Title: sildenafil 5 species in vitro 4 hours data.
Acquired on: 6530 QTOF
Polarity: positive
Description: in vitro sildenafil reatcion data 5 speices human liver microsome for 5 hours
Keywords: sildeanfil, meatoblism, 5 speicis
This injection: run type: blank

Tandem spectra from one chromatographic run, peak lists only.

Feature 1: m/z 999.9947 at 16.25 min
# top (50-100%)
557.779
# high (20-50%)
874.118
# mid (5-20%)
558.064,619.253,698.262,969.932
# low (0-5%)
208.972,390.317,428.863,430.372,874.463,895.838,900.744,970.099

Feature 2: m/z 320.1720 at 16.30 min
# top (50-100%)
100.049
# high (20-50%)
202.904,215.868
# mid (5-20%)
105.109,107.084,122.100,169.098,171.915,182.919,198.989,214.877,218.783,220.918
# low (0-5%)
104.971

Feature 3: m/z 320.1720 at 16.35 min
# top (50-100%)
100.050,220.915
# high (20-50%)
100.991,131.092,153.056,158.932,159.077,170.912,172.862,174.081
# mid (5-20%)
128.910,184.898,198.929,202.905

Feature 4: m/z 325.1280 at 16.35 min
# top (50-100%)
220.912
# high (20-50%)
114.058,144.987,171.119,202.905
# mid (5-20%)
132.892,161.029,175.906,176.890,186.036,200.106,204.903,205.070,212.897

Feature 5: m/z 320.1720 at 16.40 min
# top (50-100%)
100.045
# high (20-50%)
101.051,107.082,125.057,144.913,171.054,201.037,229.975,240.897
# mid (5-20%)
112.051,125.085,184.112,202.919,212.141

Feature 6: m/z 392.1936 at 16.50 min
# top (50-100%)
100.049
# high (20-50%)
129.069,265.049
# mid (5-20%)
118.917,212.824,232.863,241.129,292.840,329.927,379.156
# low (0-5%)
140.063,160.001,186.849,200.196

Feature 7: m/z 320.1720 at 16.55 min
# top (50-100%)
100.049
# high (20-50%)
101.046,128.867,162.904,168.901,198.927
# mid (5-20%)
108.976,125.903,149.043,153.911,154.991,180.918,202.908,214.860

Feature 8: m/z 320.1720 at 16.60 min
# top (50-100%)
100.050
# high (20-50%)
101.049,184.906,202.915
# mid (5-20%)
105.027,105.102,138.977,162.028
# low (0-5%)
101.121,197.022,200.891,220.205,247.157,257.874

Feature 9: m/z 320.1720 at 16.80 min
# top (50-100%)
100.048
# high (20-50%)
125.053,140.909,184.884,202.909,220.910,244.871
# mid (5-20%)
112.901,126.073,155.028,182.079,188.904,212.854
# low (0-5%)
244.922

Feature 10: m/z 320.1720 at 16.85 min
# top (50-100%)
100.049,107.050,202.904
# high (20-50%)
114.888,125.058,159.895,198.932,220.913
# mid (5-20%)
102.132,121.085,148.903,153.911,159.927,257.175

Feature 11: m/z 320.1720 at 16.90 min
# top (50-100%)
100.047
# high (20-50%)
125.061,126.056,136.065,137.055,202.907,233.036
# mid (5-20%)
100.129,135.030,159.897,178.903,185.841,187.076,305.198

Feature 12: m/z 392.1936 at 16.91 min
# top (50-100%)
100.050,174.865,198.889,292.841
# high (20-50%)
231.823,261.050,294.863,320.752
# mid (5-20%)
196.949,207.061,271.054,272.882,304.082,304.788

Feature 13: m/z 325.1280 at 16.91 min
# top (50-100%)
112.079,161.013,184.899,202.920,206.906,233.865,262.874
# high (20-50%)
111.038,128.061,128.873,158.867,180.896,200.919,271.732

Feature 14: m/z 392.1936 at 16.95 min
# top (50-100%)
100.047
# high (20-50%)
187.037,187.105
# mid (5-20%)
100.008,106.031,122.056,136.916,145.061,149.093,206.816,214.075,216.896,220.842,341.918

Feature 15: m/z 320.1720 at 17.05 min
# top (50-100%)
100.046,162.901
# high (20-50%)
198.941,219.094,276.847
# mid (5-20%)
107.034,122.946,125.067,140.924,144.917,187.030,200.122,202.916,291.994

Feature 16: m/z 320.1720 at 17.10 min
# top (50-100%)
100.049
# high (20-50%)
107.048,137.094,140.908,182.904,264.173
# mid (5-20%)
122.082,126.948,152.035,155.072,185.919,189.945,189.983,261.053

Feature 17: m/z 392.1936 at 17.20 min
# top (50-100%)
100.050
# mid (5-20%)
100.139,115.051,119.081,128.869,140.065,182.075,194.913,211.200,216.865,221.085,228.058,239.270,255.013

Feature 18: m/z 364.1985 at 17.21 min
# top (50-100%)
185.052,237.096
# high (20-50%)
100.055,100.076,113.108,152.868,180.866,189.095,232.870,277.792
# mid (5-20%)
158.003,194.190,232.902,285.925

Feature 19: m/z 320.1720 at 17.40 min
# top (50-100%)
100.049,128.940,244.881
# high (20-50%)
112.113,140.957,158.911,186.122
# mid (5-20%)
140.072,145.060,152.912,156.177,159.862,227.171,294.990

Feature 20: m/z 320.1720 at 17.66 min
# top (50-100%)
100.049,101.046,202.919
# high (20-50%)
153.906,168.901,220.867
# mid (5-20%)
111.991,119.087,129.013,140.956,161.115,187.938,197.057,204.876

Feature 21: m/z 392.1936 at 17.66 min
# top (50-100%)
100.046
# high (20-50%)
209.929,276.927
# mid (5-20%)
100.123,136.069,137.965,141.016,159.117,172.126,199.106,201.167,223.019,231.005
# low (0-5%)
260.056

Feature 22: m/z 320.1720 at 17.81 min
# top (50-100%)
100.046,202.915
# high (20-50%)
125.060,144.915,180.922,236.071
# mid (5-20%)
100.123,101.061,102.022,125.093,128.110,144.995,159.090,271.838

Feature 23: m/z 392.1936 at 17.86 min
# top (50-100%)
100.048
# high (20-50%)
122.971,183.112
# mid (5-20%)
101.055,174.864,214.981,232.868,239.850,317.362,350.793
# low (0-5%)
100.126,258.994,351.158,364.651

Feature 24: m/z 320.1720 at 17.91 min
# top (50-100%)
100.048,171.066,202.904
# high (20-50%)
101.050,135.044,155.983,159.890,188.972,189.102,215.084,312.761
# mid (5-20%)
122.952,143.082,184.924

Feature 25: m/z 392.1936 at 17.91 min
# top (50-100%)
100.050
# high (20-50%)
142.971,232.863,252.863,260.879,274.832
# mid (5-20%)
108.038,136.071,137.131,145.100,173.040,224.007,278.149,364.263

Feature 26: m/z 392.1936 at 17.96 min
# top (50-100%)
100.046,141.075,204.133,211.117
# high (20-50%)
109.046,116.046,136.060,172.038,198.895,205.897,232.862,304.790
# mid (5-20%)
296.835,366.754

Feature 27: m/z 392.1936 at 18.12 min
# top (50-100%)
100.046
# high (20-50%)
188.928
# mid (5-20%)
101.025,101.952,159.081,159.952,171.113,191.125,203.932,220.920,262.285,269.779
# low (0-5%)
100.125,101.059

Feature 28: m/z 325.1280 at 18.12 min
# top (50-100%)
156.035,202.910
# high (20-50%)
154.085,165.059,188.929,196.889,220.928
# mid (5-20%)
119.084,119.106,121.061,133.912,152.032
# low (0-5%)
105.067,125.991

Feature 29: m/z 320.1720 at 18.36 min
# top (50-100%)
100.047
# high (20-50%)
125.061,144.909,152.900,195.870
# mid (5-20%)
109.964,114.983,117.076,119.861,120.959,132.894,188.937,220.908,293.733

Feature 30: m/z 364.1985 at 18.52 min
# top (50-100%)
100.043,112.966,114.972
# high (20-50%)
108.043,136.059,151.983,156.981,165.098,226.105,276.850
# mid (5-20%)
125.933,188.042,216.829,232.867

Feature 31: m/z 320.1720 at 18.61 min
# top (50-100%)
100.046
# high (20-50%)
136.926,137.041,156.922,158.938
# mid (5-20%)
100.101,100.948,101.012,172.867,180.930,202.925,202.987,220.914,226.891

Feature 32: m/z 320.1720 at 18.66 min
# top (50-100%)
100.045,125.055,202.902
# high (20-50%)
101.059,113.868,118.083,158.918,160.958,220.909,234.945,261.807
# mid (5-20%)
100.971,118.911,151.910

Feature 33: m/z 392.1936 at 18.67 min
# top (50-100%)
100.053,214.858
# high (20-50%)
101.047,108.052,117.078,133.093,274.841,274.916,277.032
# mid (5-20%)
100.987,136.073,197.056,252.824,258.900

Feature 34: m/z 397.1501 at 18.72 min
# top (50-100%)
123.040,134.096,215.875
# high (20-50%)
135.116,202.857,268.126
# mid (5-20%)
120.069,156.886,156.917,191.108,244.135,322.145,338.296,365.904

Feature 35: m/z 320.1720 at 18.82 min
# top (50-100%)
100.048,202.908
# high (20-50%)
101.045,103.014,109.061,154.996,198.931
# mid (5-20%)
134.964,136.050,162.907,188.909,203.122,212.916,262.778

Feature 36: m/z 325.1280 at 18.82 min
# top (50-100%)
202.911
# high (20-50%)
118.918,134.889,176.887
# mid (5-20%)
118.954,134.962,140.914,162.912,167.061,168.899
# low (0-5%)
151.958,188.944,203.007,315.917

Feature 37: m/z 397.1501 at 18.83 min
# top (50-100%)
122.098,131.085,162.093
# high (20-50%)
276.824
# mid (5-20%)
144.999,158.073,177.203,179.079,199.057,260.897,292.907,295.039,325.130,327.664

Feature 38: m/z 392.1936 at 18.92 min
# top (50-100%)
100.047
# high (20-50%)
101.047,198.888
# mid (5-20%)
103.070,105.072,120.949,132.866,164.866,214.849,230.120,253.025,278.888,292.198
# low (0-5%)
214.904

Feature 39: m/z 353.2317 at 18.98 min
# top (50-100%)
213.149,232.868,275.880
# high (20-50%)
111.082,130.076,146.938,156.887,218.955,220.922,278.900,338.195
# mid (5-20%)
142.919,207.907,275.946

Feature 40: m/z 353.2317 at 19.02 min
# top (50-100%)
107.087,246.114,292.893
# high (20-50%)
168.071,201.084,214.859,216.101,227.867,233.115,258.924
# mid (5-20%)
102.098,167.036,182.934,220.923

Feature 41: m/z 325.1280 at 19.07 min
# top (50-100%)
124.999,202.905
# high (20-50%)
184.930,189.976,262.885
# mid (5-20%)
111.048,136.168,175.942,179.857,182.021,184.889,202.982,262.969
# low (0-5%)
158.102

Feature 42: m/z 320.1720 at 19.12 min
# top (50-100%)
100.047,101.047,125.056,146.912,197.853
# high (20-50%)
138.000,160.963,184.914
# mid (5-20%)
100.130,101.883,161.044,210.064,244.033,296.294

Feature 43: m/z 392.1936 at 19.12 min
# top (50-100%)
100.050
# high (20-50%)
366.754
# mid (5-20%)
113.109,126.097,140.912,175.057,219.937,231.058,243.097,244.965,260.896,269.850,366.342
# low (0-5%)
229.162

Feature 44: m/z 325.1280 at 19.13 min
# top (50-100%)
220.919
# high (20-50%)
152.899,165.089,192.096,213.005,236.941,238.892
# mid (5-20%)
120.972,162.899,178.882,184.895,184.923,202.910,270.137

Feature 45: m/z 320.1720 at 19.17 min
# top (50-100%)
196.134
# high (20-50%)
100.051,150.841
# mid (5-20%)
110.973,113.906,116.971,146.086,150.988,152.996,162.832,196.220,263.180,282.878
# low (0-5%)
196.248

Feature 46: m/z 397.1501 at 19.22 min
# top (50-100%)
157.031,173.095
# high (20-50%)
151.075,214.861,233.870,237.134,244.862,325.128
# mid (5-20%)
128.828,204.072,224.837,228.152,299.198,325.182

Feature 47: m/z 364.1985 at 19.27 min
# top (50-100%)
123.089,230.866
# high (20-50%)
106.992,107.086,107.954,206.884,220.924,225.007,242.845
# mid (5-20%)
214.858,215.914,216.938,216.966,232.876

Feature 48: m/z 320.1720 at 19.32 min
# top (50-100%)
100.046
# high (20-50%)
105.012
# mid (5-20%)
100.092,105.068,133.106,172.924,184.105,214.871,230.875,238.847
# low (0-5%)
144.811,166.961,204.076,293.782

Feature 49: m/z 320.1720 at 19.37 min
# top (50-100%)
100.052,159.031,169.105,184.896,202.908
# high (20-50%)
109.033,155.883,194.863
# mid (5-20%)
101.995,102.020,153.917,159.184,174.894,220.915

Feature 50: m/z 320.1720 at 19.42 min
# top (50-100%)
100.046
# high (20-50%)
125.059,139.030,153.051,171.060,173.910,202.907
# mid (5-20%)
114.955,121.092,156.887,184.899,202.943,207.086,235.141

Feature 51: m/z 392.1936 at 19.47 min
# top (50-100%)
100.049
# high (20-50%)
152.085,232.865,248.120,253.837,276.846,377.141
# mid (5-20%)
100.111,119.087,135.084,191.029,201.843,255.104,297.134

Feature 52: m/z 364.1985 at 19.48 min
# top (50-100%)
214.856
# high (20-50%)
140.117,274.837
# mid (5-20%)
108.045,120.878,120.969,203.829,214.076,244.880
# low (0-5%)
107.103,124.964,214.980,219.823,232.889

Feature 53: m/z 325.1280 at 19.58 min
# top (50-100%)
105.067,119.086,199.021
# high (20-50%)
119.120,139.011
# mid (5-20%)
128.876,128.907,181.053,202.905,220.907,220.971,255.239,256.906,262.859

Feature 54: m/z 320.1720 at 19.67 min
# top (50-100%)
100.050
# high (20-50%)
105.010,121.021,125.059,136.114,160.126,182.910,202.910,233.099
# mid (5-20%)
100.091,108.088,121.049,193.823,257.745

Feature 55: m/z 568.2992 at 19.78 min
# top (50-100%)
100.048,136.063
# high (20-50%)
100.076
# mid (5-20%)
184.074,280.801,311.274,496.282
# low (0-5%)
217.269,277.801,294.322,333.378,361.022,510.793,539.437

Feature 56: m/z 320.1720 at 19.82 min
# top (50-100%)
100.048
# high (20-50%)
105.064,153.049,232.866
# mid (5-20%)
114.962,125.061,131.073,140.946,140.970,149.086,171.058,184.891,214.849,313.794

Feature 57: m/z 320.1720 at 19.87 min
# top (50-100%)
100.047,125.061,143.029
# high (20-50%)
109.067,198.048,201.917,220.067
# mid (5-20%)
113.054,118.080,142.946,165.068,180.922,202.912,256.837

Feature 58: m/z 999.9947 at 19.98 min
# top (50-100%)
910.972
# high (20-50%)
129.102,343.207,866.755,872.756
# mid (5-20%)
268.101,268.137,279.772,354.933,510.480,550.784,648.757,689.951,832.292

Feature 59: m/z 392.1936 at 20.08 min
# top (50-100%)
100.047,141.069,274.841
# high (20-50%)
101.054,107.051,107.073,109.065,146.940,150.040,182.098,292.840,302.182
# mid (5-20%)
188.910,298.923

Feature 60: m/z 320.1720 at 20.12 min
# top (50-100%)
100.045,200.919,202.905
# high (20-50%)
105.074,120.081,184.910,222.817
# mid (5-20%)
101.054,113.903,125.063,160.057,185.894,224.878,246.882

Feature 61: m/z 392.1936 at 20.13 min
# top (50-100%)
100.047
# high (20-50%)
119.088
# mid (5-20%)
101.047,117.056,135.095,150.050,211.873,213.063
# low (0-5%)
119.155,136.055,272.167,291.217,302.918,352.017

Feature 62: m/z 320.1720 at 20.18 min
# top (50-100%)
100.052,145.102,182.910
# high (20-50%)
155.082
# mid (5-20%)
100.077,110.105,159.090,203.098,222.908,223.274,243.946,252.814,256.818,306.365

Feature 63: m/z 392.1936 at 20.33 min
# top (50-100%)
100.050
# high (20-50%)
161.017,287.843,303.796
# mid (5-20%)
143.072,232.886,234.092,266.784,268.062,277.142,290.859,318.827,364.856,387.120

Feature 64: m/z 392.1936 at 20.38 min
# top (50-100%)
100.052
# high (20-50%)
132.046,136.059,138.959
# mid (5-20%)
123.904,131.099,182.014,232.861
# low (0-5%)
126.133,139.017,216.974,271.025,303.356,373.163

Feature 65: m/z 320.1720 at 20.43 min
# top (50-100%)
100.048,117.994,122.095
# high (20-50%)
125.063,142.071,178.877,184.913,202.913
# mid (5-20%)
100.926,118.039,118.129,282.972,311.731,318.298

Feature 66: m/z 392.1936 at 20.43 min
# top (50-100%)
100.047
# high (20-50%)
162.129,226.127,228.873,258.854,326.783
# mid (5-20%)
113.062,123.090,150.949,202.898,220.921,223.079,286.790,334.738

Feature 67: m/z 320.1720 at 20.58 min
# top (50-100%)
100.047,144.916,158.089
# high (20-50%)
119.930,172.959,202.912,220.913
# mid (5-20%)
122.943,122.964,126.073,188.888,228.084,250.267,256.851

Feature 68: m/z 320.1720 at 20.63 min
# top (50-100%)
100.047
# high (20-50%)
113.060,118.092,132.903,175.924,180.965,184.902,191.162
# mid (5-20%)
101.052,110.975,125.062,149.922,188.899,220.917

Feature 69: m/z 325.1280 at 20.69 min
# top (50-100%)
100.927,105.069,202.909
# high (20-50%)
115.050,123.043,162.911,194.875
# mid (5-20%)
121.100,124.960,129.095,135.043,185.062,202.952,222.863

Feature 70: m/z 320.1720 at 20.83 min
# top (50-100%)
100.050
# high (20-50%)
185.132,186.907,202.910
# mid (5-20%)
136.919,144.916,188.899,242.915,246.156
# low (0-5%)
100.112,121.988,146.816,176.799,316.222

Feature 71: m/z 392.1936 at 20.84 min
# top (50-100%)
100.051
# high (20-50%)
240.133,240.895
# mid (5-20%)
100.104,146.941,176.876,206.898,231.824,263.836,286.934,304.234,357.039,381.222

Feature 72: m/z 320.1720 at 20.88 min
# top (50-100%)
100.047,101.048,193.100
# high (20-50%)
131.082,140.960,153.900,202.904,217.131
# mid (5-20%)
119.009,124.954,156.953,220.915,241.791,241.849

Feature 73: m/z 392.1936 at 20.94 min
# top (50-100%)
100.049
# mid (5-20%)
107.045,116.106,149.021,183.045,216.848,231.746,232.874,240.851,245.890
# low (0-5%)
141.101,189.007,189.863,381.948

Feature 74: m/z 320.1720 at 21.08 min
# top (50-100%)
100.051,202.908
# high (20-50%)
101.045,110.063,111.049,134.910,158.988,186.898
# mid (5-20%)
101.082,106.962,125.059,180.125,198.933,203.253

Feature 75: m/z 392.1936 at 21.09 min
# top (50-100%)
100.047
# high (20-50%)
101.051,130.912
# mid (5-20%)
103.956,106.905,123.053,192.991,196.973,209.907,215.022,242.871,268.778
# low (0-5%)
242.904,253.246

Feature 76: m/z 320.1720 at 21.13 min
# top (50-100%)
100.050
# high (20-50%)
101.057,198.980,200.934,202.916
# mid (5-20%)
100.108,125.065,131.992,135.028,152.906,176.926,220.907,235.156,235.192

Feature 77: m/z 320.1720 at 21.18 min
# top (50-100%)
100.052,140.952
# high (20-50%)
125.057,143.089,218.884
# mid (5-20%)
100.122,101.129,112.969,114.981,170.957,198.948,202.897,225.038,317.331

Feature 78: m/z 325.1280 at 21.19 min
# top (50-100%)
129.005,202.902,220.875
# high (20-50%)
116.972,140.907,194.027,244.907,270.078
# mid (5-20%)
132.922,147.904,176.981,220.932,222.885,294.828

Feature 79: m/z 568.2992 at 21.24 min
# top (50-100%)
158.037
# high (20-50%)
201.018,261.156,396.829
# mid (5-20%)
100.058,125.056,174.122,212.036,232.786,266.996,351.823,439.798,512.448,526.421

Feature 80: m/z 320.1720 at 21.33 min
# top (50-100%)
100.048
# high (20-50%)
149.022,202.903
# mid (5-20%)
101.060,106.027,109.067,109.107,122.953,130.868,145.025,154.989,184.895,202.943,207.106

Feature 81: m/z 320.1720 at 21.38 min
# top (50-100%)
100.048
# high (20-50%)
101.063,125.059,137.094,152.970,202.901
# mid (5-20%)
105.067,108.085,109.970,114.987,144.916,152.064,157.064,186.916

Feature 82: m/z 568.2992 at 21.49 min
# top (50-100%)
225.036,344.915
# high (20-50%)
101.128,127.046,195.062,218.018,274.152,286.906,419.140
# mid (5-20%)
123.968,239.009,499.046,517.406,522.121

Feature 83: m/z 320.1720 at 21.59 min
# top (50-100%)
100.052
# mid (5-20%)
101.048,114.060,142.075,144.083,165.880,174.016,202.910,204.837
# low (0-5%)
100.105,124.940,142.124,216.072,216.813

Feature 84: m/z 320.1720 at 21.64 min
# top (50-100%)
100.049
# high (20-50%)
202.903
# mid (5-20%)
100.094,100.962,100.995,101.044,101.060,162.912,184.890,186.916,189.102,189.139,198.930,231.867

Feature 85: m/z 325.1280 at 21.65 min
# top (50-100%)
202.909
# high (20-50%)
105.071,162.902,176.940,220.917
# mid (5-20%)
105.122,142.079,145.029,176.990,207.938,213.097,213.161,220.880,262.887

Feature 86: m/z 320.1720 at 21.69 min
# top (50-100%)
100.048,125.056,202.908,220.915
# high (20-50%)
101.046,136.915,146.937,195.060,261.102
# mid (5-20%)
100.940,119.085,195.099,226.085,242.894

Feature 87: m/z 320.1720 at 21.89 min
# top (50-100%)
100.046
# high (20-50%)
111.051,200.926,202.900
# mid (5-20%)
106.949,107.084,128.064,145.094,171.933,220.941
# low (0-5%)
112.932,117.145,250.963,254.149

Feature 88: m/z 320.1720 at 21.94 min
# top (50-100%)
100.051,101.048,202.902
# high (20-50%)
151.893,158.056,160.917,186.906,218.019
# mid (5-20%)
111.076,113.109,160.968,184.896,220.915,263.997

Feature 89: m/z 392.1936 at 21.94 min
# top (50-100%)
100.051
# high (20-50%)
122.056,123.042,125.057,378.155
# mid (5-20%)
113.058,123.110,129.052,207.851,212.853,246.872,246.914,312.055,312.103

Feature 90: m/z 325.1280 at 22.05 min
# top (50-100%)
189.806
# high (20-50%)
204.903
# mid (5-20%)
136.869,136.897,170.861,189.977,202.915,204.976,232.876
# low (0-5%)
185.995,189.893,263.882,282.140,318.078

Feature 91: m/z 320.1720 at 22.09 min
# top (50-100%)
100.048
# high (20-50%)
145.921
# mid (5-20%)
101.039,119.994,140.951,149.101,172.866,214.853,220.904,229.853
# low (0-5%)
196.875,202.908,203.823,214.908
